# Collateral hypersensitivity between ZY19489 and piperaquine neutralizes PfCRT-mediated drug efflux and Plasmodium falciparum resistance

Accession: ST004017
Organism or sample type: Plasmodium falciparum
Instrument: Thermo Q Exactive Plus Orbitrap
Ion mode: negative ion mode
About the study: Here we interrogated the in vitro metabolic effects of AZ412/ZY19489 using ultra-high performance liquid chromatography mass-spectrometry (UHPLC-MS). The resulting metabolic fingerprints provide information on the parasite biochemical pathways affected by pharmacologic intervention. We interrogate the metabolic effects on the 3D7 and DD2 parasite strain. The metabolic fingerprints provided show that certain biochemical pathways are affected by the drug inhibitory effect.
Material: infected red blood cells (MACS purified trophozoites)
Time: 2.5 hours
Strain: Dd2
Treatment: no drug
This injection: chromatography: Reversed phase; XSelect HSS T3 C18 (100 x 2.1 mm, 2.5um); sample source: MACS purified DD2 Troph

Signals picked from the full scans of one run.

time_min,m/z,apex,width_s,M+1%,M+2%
1.32,378.132,7.0e4,5,-,-
1.33,240.080,1.8e5,9,19,-
1.33,215.033,6.8e4,7,-,-
1.34,513.146,1.7e5,7,17,-
1.34,757.253,1.0e5,6,32,-
1.36,89.024,5.4e5,8,5,-
1.36,237.085,2.6e5,6,-,-
1.36,359.120,1.5e5,5,-,-
1.36,113.024,4.6e5,8,5,-
1.36,119.035,3.7e5,10,5,-
1.36,143.035,3.5e5,8,6,-
1.36,237.085,2.7e5,6,-,-
1.36,735.271,2.5e5,8,31,-
1.36,241.093,2.0e5,6,11,-
1.36,237.128,9.9e4,5,-,-
1.37,237.116,1.8e5,4,-,-
1.37,131.035,1.6e5,13,-,-
1.37,237.064,1.4e5,7,-,-
1.37,149.045,9.1e4,11,-,-
1.38,237.066,1.7e5,4,-,-
1.38,237.119,1.6e5,9,-,-
1.38,237.052,1.1e5,5,-,-
1.38,87.009,6.9e4,12,-,-
1.38,237.102,6.8e4,7,-,-
1.41,101.024,4.9e5,13,-,-
1.41,713.289,3.7e5,6,34,12
1.41,238.089,3.1e5,9,-,-
1.41,238.091,3.0e5,9,-,-
1.44,658.256,3.1e5,4,23,-
1.44,616.210,9.0e4,4,-,-
1.45,221.067,4.2e5,17,-,-
1.46,378.111,6.4e5,5,11,5
1.46,422.143,1.5e5,5,19,-
1.46,400.093,6.9e4,10,-,-
1.47,561.177,1.9e5,5,17,-
1.48,425.146,3.0e5,6,13,-
1.48,320.075,3.0e5,5,-,-
1.48,603.224,1.2e5,5,21,-
1.48,357.156,9.3e4,186,-,-
1.49,281.031,3.0e5,6,-,-
1.49,228.064,3.0e5,12,-,-
1.49,506.144,1.2e5,5,36,-
1.49,464.097,9.7e4,6,-,-
1.52,222.015,2.4e5,11,-,-
1.63,234.135,2.6e5,371,-,-
1.63,248.187,2.2e5,145,14,-
1.63,340.198,1.7e5,142,-,-
1.63,156.991,1.5e5,30,-,-
1.63,223.020,7.9e4,32,-,-
1.64,308.208,6.6e5,290,14,-
1.65,163.061,4.4e5,6,7,-
1.65,195.087,3.7e5,4,9,-
1.65,187.109,1.1e5,4,-,-
1.65,209.067,9.9e4,4,-,-
1.66,223.082,3.9e5,5,11,-
1.67,280.140,1.3e5,4,-,-
1.67,252.145,8.0e4,7,-,-
1.68,198.075,3.6e5,5,9,-
1.68,299.138,1.2e5,4,-,-
1.68,296.135,7.6e4,4,-,-
1.69,184.059,9.2e4,5,-,-
1.69,255.133,8.4e4,4,-,-
1.77,211.001,1.3e5,6,-,-
1.78,271.022,7.1e4,8,-,-
1.79,128.072,1.7e5,6,-,-
1.85,127.001,1.2e5,62,-,-
1.87,165.077,7.1e4,6,-,-
1.92,173.093,1.5e5,6,-,-
1.98,168.067,1.9e5,11,10,-
2.08,230.047,1.4e5,6,-,-
2.26,217.003,4.1e5,114,-,-
2.26,300.127,1.1e5,60,-,-
2.27,202.987,1.1e5,52,-,-
2.39,132.012,2.2e5,4,-,-
2.54,387.118,1.3e5,29,17,-
2.61,212.090,2.6e5,8,9,-
2.61,283.164,1.7e5,6,12,-
2.61,288.077,6.8e4,8,-,-
2.61,226.075,6.8e4,7,-,-
2.81,288.077,7.0e4,9,-,-
2.82,131.091,4.5e5,7,5,-
2.82,212.090,2.6e5,9,8,-
2.82,283.164,2.0e5,6,11,-
2.83,226.075,7.8e4,8,-,-
2.85,198.075,9.2e4,10,-,-
2.95,383.123,7.2e4,6,22,-
2.96,262.070,1.2e5,8,13,-
3.11,217.034,1.0e5,8,-,-
3.24,189.052,1.7e5,9,-,-
3.28,155.002,7.8e4,113,-,-
3.43,233.078,1.0e5,10,-,-
3.45,219.062,8.1e4,10,-,-
3.57,204.942,8.9e4,19,-,-
3.58,160.935,5.9e5,22,-,-
3.58,116.929,5.8e5,263,-,-
3.58,146.042,1.7e5,6,-,-
3.58,146.033,1.2e5,2,-,-
3.59,146.043,2.2e5,6,-,-
3.59,159.939,1.5e5,22,-,-
3.61,373.209,1.8e5,7,19,-
3.64,293.099,4.9e5,9,12,-
3.65,102.056,5.7e5,12,5,-
3.65,183.971,1.2e5,12,-,-
3.67,146.049,2.8e5,6,-,-
3.67,146.050,1.0e5,6,-,-
3.67,146.027,9.8e4,8,-,-
3.67,200.093,9.6e4,13,-,-
3.67,201.981,8.8e4,13,-,-
3.67,346.011,8.0e4,15,-,-
3.68,245.971,2.7e5,12,7,-
3.68,331.046,1.4e5,16,-,-
3.68,478.099,7.8e4,12,-,-
3.69,146.058,1.6e5,3,-,-
3.70,146.034,1.8e5,4,-,-
3.71,146.033,1.3e5,4,-,-
3.77,228.049,1.4e5,25,-,-
3.78,168.028,9.4e4,15,-,-
3.78,244.014,8.5e4,13,-,-
3.83,135.045,3.7e5,271,-,-
3.89,202.987,8.2e4,17,-,-
3.91,300.127,6.8e4,15,-,-
4.12,132.033,7.8e4,7,-,-
4.15,133.033,5.4e5,11,-,-
4.15,186.077,1.3e5,11,-,-
4.15,231.955,8.5e4,9,-,-
4.17,114.020,1.1e5,27,-,-
4.18,287.050,4.6e5,11,10,-
4.18,88.040,1.6e5,12,-,-
4.18,115.004,1.3e5,11,-,-
4.19,214.033,1.3e5,16,-,-
4.20,132.033,7.2e4,6,-,-
4.21,217.083,8.8e4,11,-,-
4.21,229.998,7.0e4,16,-,-
4.30,171.041,6.1e5,10,7,-
4.30,189.052,4.0e5,10,6,-
4.30,211.034,7.0e4,10,-,-
4.36,382.173,3.6e5,8,16,-
4.49,246.073,3.4e5,10,9,-
4.49,228.063,9.6e4,10,-,-
4.70,274.105,7.8e4,14,-,-
4.94,203.067,1.9e5,12,7,-
4.95,185.057,7.1e4,12,-,-
5.06,300.127,8.2e4,73,-,-
5.16,333.059,9.7e4,7,-,-
5.31,241.012,6.2e5,9,7,-
5.43,179.056,1.9e5,7,8,-
5.53,447.063,7.5e4,7,-,-
5.54,135.030,2.5e5,5,-,-
5.67,247.093,6.7e4,5,-,-
6.44,246.075,1.6e5,9,11,-
6.47,247.094,7.9e4,26,-,-
6.53,158.939,9.2e4,211,-,-
6.69,232.975,9.7e4,59,-,-
6.70,547.121,3.2e5,11,14,-
6.70,267.073,2.1e5,5,11,-
6.88,116.929,4.7e5,50,-,-
6.94,202.987,1.3e5,44,7,-
6.94,127.001,8.7e4,46,-,-
7.08,247.094,4.3e5,11,11,-
7.08,467.035,2.1e5,7,12,-
7.11,249.978,2.3e5,100,7,15
7.11,234.976,7.1e4,172,-,-
7.11,176.056,6.8e4,12,-,-
7.12,217.003,6.0e5,45,7,-
7.12,155.002,1.4e5,72,-,-
7.12,291.989,1.2e5,38,9,15
7.12,105.017,9.6e4,28,-,-
7.12,204.942,6.7e4,29,-,-
7.15,96.970,4.6e5,2,-,-
7.16,304.115,9.8e4,7,-,-
7.17,211.001,1.2e5,8,-,-
7.19,153.015,1.7e5,5,-,-
7.19,152.019,1.2e5,5,-,-
7.20,178.973,3.8e5,6,-,-
7.20,174.947,2.1e5,13,-,-
7.20,383.115,1.3e5,4,18,-
7.20,254.959,1.2e5,6,-,-
7.21,216.928,3.5e5,6,-,-
7.21,314.905,3.3e5,10,-,-
7.21,481.091,1.0e5,4,15,-
7.21,264.160,9.9e4,10,14,-
7.21,302.116,8.6e4,4,-,-
7.23,269.923,1.0e5,5,-,-
7.24,196.950,6.7e5,3,-,-
7.24,412.882,4.1e5,17,-,-
7.24,100.934,3.4e5,5,-,-
7.24,130.944,2.5e5,6,-,-
7.24,197.895,1.6e5,8,12,-
7.24,117.929,1.2e5,18,-,-
7.24,132.923,7.0e4,18,-,-
7.25,98.974,3.6e5,4,-,-
7.25,292.913,1.1e5,9,-,-
7.25,156.991,7.5e4,5,-,-
7.28,100.934,2.7e5,3,-,-
7.28,130.944,2.2e5,8,-,-
7.28,194.926,1.8e5,5,-,-
7.28,194.917,8.8e4,6,-,-
7.29,194.941,3.3e5,6,-,-
7.29,397.890,8.0e4,14,-,-
7.31,194.951,5.6e5,10,-,-
7.31,97.974,1.2e5,10,-,-
7.31,194.969,1.1e5,4,-,-
7.31,176.931,8.1e4,10,-,-
7.31,594.840,7.9e4,15,-,-
7.32,496.863,4.6e5,15,-,-
7.32,392.905,3.8e5,12,-,-
7.32,89.024,3.1e5,83,-,-
7.32,194.974,1.7e5,5,-,-
7.32,490.881,1.5e5,10,-,-
7.32,782.809,1.3e5,9,-,-
7.32,495.867,1.2e5,15,-,-
7.32,391.905,9.0e4,10,-,-
7.33,398.886,3.5e5,15,-,-
7.33,195.950,2.7e5,6,-,-
7.33,757.921,1.8e5,12,-,-
7.33,132.946,1.1e5,12,-,-
7.34,684.832,6.7e5,10,-,-
7.34,300.909,8.5e4,15,-,-
7.35,158.925,3.5e5,10,-,-
7.35,292.915,2.6e5,8,-,-
7.35,292.887,1.8e5,3,-,-
7.35,156.991,1.7e5,9,-,-
7.36,139.980,2.7e5,12,-,-
7.36,220.943,1.7e5,16,-,-
7.36,292.959,1.4e5,4,-,-
7.36,122.966,1.3e5,16,-,-
7.37,194.558,7.3e4,9,23,-
7.38,194.942,4.3e5,7,-,-
7.38,194.955,9.0e4,10,-,-
7.38,194.929,7.7e4,4,-,-
7.39,98.974,5.7e5,5,-,-
7.39,293.927,1.7e5,12,-,-
7.39,176.932,1.5e5,5,-,-
7.39,194.919,1.3e5,5,-,-
7.40,194.975,1.7e5,4,-,-
7.40,292.888,1.3e5,8,-,-
7.40,159.965,8.3e4,17,-,-
7.40,176.919,7.9e4,13,-,-
7.40,292.975,7.6e4,2,-,-
7.40,292.962,7.1e4,11,-,-
7.41,292.885,6.8e4,6,-,-
7.43,194.926,1.7e5,4,-,-
7.43,608.836,1.4e5,16,-,-
7.43,330.870,6.8e4,5,-,-
7.44,510.859,2.1e5,16,-,-
7.44,624.801,6.9e4,16,-,-
7.45,231.099,1.9e5,8,-,-
7.45,270.075,1.2e5,4,-,-
7.46,232.119,6.1e5,7,10,-
7.46,193.035,1.6e5,17,-,-
7.46,208.074,1.3e5,5,-,-
7.46,218.103,1.1e5,10,-,-
7.46,261.028,9.6e4,7,-,-
7.46,204.124,8.6e4,7,-,-
7.47,160.935,4.2e5,7,-,-
7.47,100.934,4.1e5,10,-,-
7.47,130.944,3.5e5,5,-,-
7.47,216.928,3.1e5,12,-,-
7.47,140.986,1.2e5,6,-,-
7.47,115.921,1.2e5,5,-,-
7.47,254.959,7.8e4,4,-,-
7.48,178.973,3.4e5,11,-,-
7.48,110.976,2.0e5,6,-,-
7.48,217.003,1.2e5,5,-,-
7.48,96.977,1.1e5,3,-,-
7.49,208.953,1.8e5,6,-,-
7.49,122.976,7.5e4,7,-,-
7.49,569.082,7.2e4,5,-,-
7.49,238.107,6.7e4,5,-,-
7.50,142.972,2.3e5,8,-,-
7.51,454.976,2.4e5,6,-,-
7.51,190.971,2.4e5,8,-,-
7.51,144.968,2.3e5,7,-,-
7.51,188.975,1.6e5,9,-,-
7.51,310.202,1.5e5,5,20,-
7.51,531.126,1.3e5,6,18,-
7.51,189.974,1.2e5,8,-,-
7.51,107.013,1.2e5,8,-,-
7.51,172.134,1.0e5,6,-,-
7.51,187.979,8.6e4,8,-,-
7.51,170.964,8.2e4,8,-,-
7.52,175.042,5.5e5,7,-,-
7.52,121.011,2.3e5,10,-,-
7.52,174.045,1.5e5,7,-,-
7.52,175.098,1.5e5,12,-,-
7.52,173.026,1.4e5,6,-,-
7.52,219.087,1.2e5,10,-,-
7.52,344.244,1.1e5,15,20,-
7.52,151.020,8.0e4,8,-,-
7.52,189.058,8.0e4,7,-,-
7.52,345.276,6.9e4,8,-,-
7.53,109.009,2.5e5,9,-,-
7.53,205.052,1.1e5,7,-,-
7.53,203.037,7.5e4,8,-,-
7.53,161.026,7.4e4,8,-,-
7.55,135.027,1.8e5,8,-,-
7.55,108.012,1.1e5,10,-,-
7.55,173.022,7.6e4,8,-,-
7.55,119.016,6.7e4,7,-,-
7.56,125.023,7.0e4,6,-,-
7.57,155.011,3.8e5,9,-,-
7.57,176.037,3.7e5,8,-,-
7.57,154.015,3.0e5,8,-,-
7.57,105.019,3.0e5,25,-,-
7.57,101.005,2.2e5,9,-,-
7.57,129.015,1.4e5,8,-,-
7.57,159.011,1.2e5,9,-,-
7.57,146.027,7.6e4,8,-,-
7.57,99.045,7.6e4,14,-,-
7.57,190.053,7.3e4,8,-,-
7.57,127.001,7.2e4,7,-,-
7.57,167.031,6.8e4,9,-,-
7.58,152.019,5.8e5,10,-,-
7.58,151.023,1.5e5,10,-,-
7.58,304.115,1.4e5,5,-,-
7.58,175.017,8.6e4,8,-,-
7.58,228.197,6.9e4,10,-,-
7.58,156.010,6.9e4,7,-,-
7.60,157.007,8.7e4,8,-,-
7.61,429.058,2.9e5,7,10,-
7.61,111.004,2.0e5,9,-,-
7.61,85.008,1.8e5,6,-,-
7.61,123.007,1.6e5,9,-,-
7.61,137.023,1.5e5,6,-,-
7.61,131.010,1.5e5,6,-,-
7.61,208.075,1.4e5,20,-,-
7.61,110.008,1.0e5,8,-,-
7.61,116.973,7.6e4,6,-,-
7.63,156.925,9.7e4,16,-,-
7.65,136.892,5.3e5,7,-,-
7.65,154.928,3.0e5,16,-,-
7.65,326.065,2.4e5,5,12,29
7.65,135.895,1.8e5,7,-,-
7.66,134.943,6.5e5,12,-,-
7.66,272.089,2.2e5,4,-,-
7.66,216.093,8.8e4,32,-,-
7.67,234.802,8.8e4,11,-,-
7.67,236.799,7.7e4,11,-,-
7.67,296.200,7.0e4,20,-,-
7.68,387.010,2.5e5,6,8,-
7.69,418.230,1.1e5,18,-,-
7.72,229.012,3.7e5,6,6,-
7.77,204.092,2.9e5,16,12,-
7.77,290.088,1.3e5,8,14,-
7.77,209.059,9.0e4,18,-,-
7.77,257.095,8.5e4,16,-,-
7.78,92.928,2.1e5,31,-,-
7.78,94.925,1.5e5,32,-,-
7.78,260.089,1.1e5,5,-,-
7.84,260.154,2.0e5,11,13,-
7.84,364.164,2.0e5,18,-,-
7.84,272.155,1.8e5,19,13,59
7.84,203.098,1.7e5,16,-,-
7.84,362.167,1.6e5,18,14,-
7.84,264.137,1.6e5,15,-,-
7.84,366.161,1.1e5,16,-,-
7.84,146.867,1.0e5,8,-,-
7.84,144.870,9.9e4,9,-,-
7.84,194.095,7.8e4,13,-,-
7.84,262.121,7.3e4,11,-,-
7.85,144.035,4.3e5,17,5,67
7.85,253.101,2.4e5,17,-,-
7.85,217.048,8.1e4,10,-,-
7.86,233.078,2.1e5,6,10,-
7.86,117.019,1.4e5,13,-,-
7.86,116.035,9.9e4,23,-,-
7.87,145.051,6.8e4,44,-,-
7.88,125.001,2.7e5,4,-,-
7.88,255.098,2.5e5,18,-,-
7.88,144.067,1.7e5,64,-,-
7.88,126.998,9.3e4,5,-,-
7.89,119.035,4.8e5,7,-,-
7.89,420.227,1.5e5,18,21,50
7.90,130.087,3.5e5,87,-,-
7.90,203.067,2.0e5,4,-,-
7.90,193.816,9.6e4,5,-,-
7.90,164.072,9.2e4,49,-,-
7.90,88.040,7.8e4,88,-,-
7.91,181.072,2.6e5,129,-,-
7.91,201.802,2.2e5,7,-,-
7.91,318.226,1.0e5,4,-,-
7.91,250.880,7.0e4,6,-,-
7.92,134.031,5.3e5,4,-,-
7.92,114.024,3.9e5,4,-,-
7.92,149.043,1.8e5,4,-,-
7.92,179.056,1.4e5,4,-,-
7.92,189.058,1.2e5,5,-,-
7.92,332.241,1.2e5,4,-,-
7.92,252.881,9.3e4,7,-,-
7.92,194.987,9.2e4,3,-,-
7.92,207.048,8.6e4,3,-,-
7.92,233.045,8.1e4,3,-,-
7.92,172.030,7.8e4,6,-,-
7.93,179.034,5.9e5,4,-,-
7.93,181.030,4.3e5,5,-,-
7.93,173.026,3.0e5,5,-,-
7.93,133.031,3.0e5,5,-,-
7.93,178.038,2.8e5,5,-,-
7.93,190.053,2.6e5,4,9,19
7.93,146.983,1.6e5,5,-,-
